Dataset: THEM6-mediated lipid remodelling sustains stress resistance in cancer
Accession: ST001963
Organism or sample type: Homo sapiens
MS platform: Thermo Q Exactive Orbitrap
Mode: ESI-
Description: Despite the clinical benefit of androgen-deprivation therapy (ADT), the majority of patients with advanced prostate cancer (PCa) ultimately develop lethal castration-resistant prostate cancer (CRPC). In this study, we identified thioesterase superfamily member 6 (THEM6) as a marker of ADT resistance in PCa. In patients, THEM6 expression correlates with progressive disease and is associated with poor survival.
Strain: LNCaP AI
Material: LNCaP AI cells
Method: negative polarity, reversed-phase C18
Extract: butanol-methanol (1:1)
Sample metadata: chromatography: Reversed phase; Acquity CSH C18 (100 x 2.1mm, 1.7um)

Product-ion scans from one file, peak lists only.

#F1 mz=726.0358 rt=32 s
78.9587 13
96.9694 2
198.9181 11
216.9287 4
240.9288 7
282.0383 9
300.0480 3
300.9498 3
312.9482 7
362.0029 2
383.9898 2
384.9863 2
401.9974 31
402.9966 4
424.9787 12
444.0089 12
495.0171 7
585.0513 9
606.0807 12
628.0584 100

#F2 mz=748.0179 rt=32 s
71.9422 20
77.9161 17
78.9589 20
81.0903 17
138.1066 23
262.9115 39
307.0161 22
401.9956 77
628.0612 100
650.0363 28
730.0233 24

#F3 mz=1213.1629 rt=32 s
96.9695 3
158.9253 9
176.9357 5
272.9576 9
282.0381 14
323.0297 5
362.0062 9
384.9849 34
402.9953 12
606.0755 100

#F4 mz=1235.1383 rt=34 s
345.7625 75
521.1242 78
535.1771 99
540.6245 77
543.3447 93
735.9380 84
1157.4208 100

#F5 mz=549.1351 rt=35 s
174.0009 71
207.0508 74
495.0370 79
501.5953 100

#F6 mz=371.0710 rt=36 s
88.0405 12
92.9281 100
94.9251 15
102.9567 12
168.0278 37
176.9100 6
181.8550 6
196.0235 11
218.1035 26
222.7582 6
234.8686 59
235.0322 10
236.0155 72
253.9820 43
254.9836 10
255.9781 23
304.0055 8
313.9379 7

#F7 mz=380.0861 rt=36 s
92.9281 93
102.9569 100
103.9989 6
112.9855 24
118.0507 7
131.0460 8
160.9158 8
176.0101 32
176.9104 35
180.1415 6
185.9936 11
186.9394 7
196.0234 5
225.9871 9
227.9836 24
228.9032 8
244.8979 99
253.9814 43
311.9417 8
334.9635 5

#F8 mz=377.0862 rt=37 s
92.9278 2
102.9568 6
104.9539 100
112.9857 22
168.0277 2
172.9411 9
173.1042 2
225.9866 8
240.9292 7
309.9677 4

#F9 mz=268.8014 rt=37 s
89.0242 24
92.9280 62
94.9250 29
146.0449 14
166.0483 18
200.9552 21
210.0385 100
211.0420 17

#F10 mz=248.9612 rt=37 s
112.9858 100

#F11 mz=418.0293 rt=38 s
112.9858 15
128.0356 6
160.0078 10
181.9897 20
199.0170 8
214.0494 8
304.0530 37
316.0529 11
344.0316 4
350.0407 100
351.0425 3
372.0210 2

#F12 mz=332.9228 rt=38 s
112.9858 100
180.9737 5

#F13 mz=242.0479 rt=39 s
78.9587 3
89.0243 6
100.9679 21
131.0461 3
132.0866 2
168.0280 10
168.0433 4
174.0596 100
174.1082 3
175.0632 3
242.0470 9

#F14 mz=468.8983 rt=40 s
112.9858 100
116.9989 8
125.0576 7
181.0344 8

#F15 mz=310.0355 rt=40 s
68.9952 12
89.0244 9
96.9691 6
112.9856 100
140.8473 5
168.0273 8
174.0595 43
196.0413 58
216.0478 99
242.0485 10
264.1582 9

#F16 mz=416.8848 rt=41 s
66.6910 8
70.9477 9
106.8229 11
112.9859 100
131.5342 11
215.2524 13

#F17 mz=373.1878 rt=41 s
59.0132 32
78.9586 15
102.9566 58
105.9233 12
167.9701 13
199.9710 14
199.9910 14
221.1185 22
223.8655 13
257.0765 100
339.1821 57
348.8171 15

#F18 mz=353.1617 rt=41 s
83.0800 5
90.9889 6
96.9695 28
110.9142 6
174.0598 23
198.9183 14
216.9281 7
217.0876 13
353.1613 100

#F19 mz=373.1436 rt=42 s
59.0132 21
113.0250 11
135.0662 8
255.0798 100
373.1436 61

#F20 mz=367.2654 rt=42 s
107.8684 7
112.9851 7
149.0972 9
174.9534 8
187.0434 11
226.1386 8
227.9529 8
247.0627 11
277.0721 9
367.2650 100

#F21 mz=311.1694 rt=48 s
131.0726 3
136.1432 2
168.9897 2
311.1692 100

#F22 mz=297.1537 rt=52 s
92.0341 2
99.9926 2
176.9360 12
183.0126 3
231.1882 2
297.1532 100

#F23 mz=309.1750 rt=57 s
96.9600 10
154.8162 1
280.8667 1
309.1749 100

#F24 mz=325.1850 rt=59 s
76.9737 1
91.3240 3
104.2194 1
132.7929 1
183.0122 2
325.1845 100

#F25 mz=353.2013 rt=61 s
78.9588 1
96.9601 9
96.9696 6
111.9742 1
121.9120 1
198.9180 6
201.1475 1
216.9294 4
316.8387 1
353.2008 100

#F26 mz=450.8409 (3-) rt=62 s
96.9696 26
198.9187 39
198.9345 5
216.9283 100
253.2719 5
286.1820 6
316.8403 56
334.8508 78
352.8607 33
353.2018 40
396.7964 9
579.8392 5
706.2018 6
730.4025 7
749.8585 5
1102.7426 6
1288.2449 6

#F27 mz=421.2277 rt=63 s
50.5227 2
52.8787 3
57.6591 3
58.5923 3
67.5591 3
80.9650 100
101.2321 3
120.7249 3
138.5346 3
421.2268 24

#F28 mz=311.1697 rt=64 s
183.0123 2
311.1692 100

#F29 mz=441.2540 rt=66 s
87.8693 1
96.9599 8
441.2532 100

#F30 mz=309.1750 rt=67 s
67.9820 2
96.1015 2
96.9602 9
140.0216 2
188.8587 2
205.8492 2
220.9386 2
309.1749 100
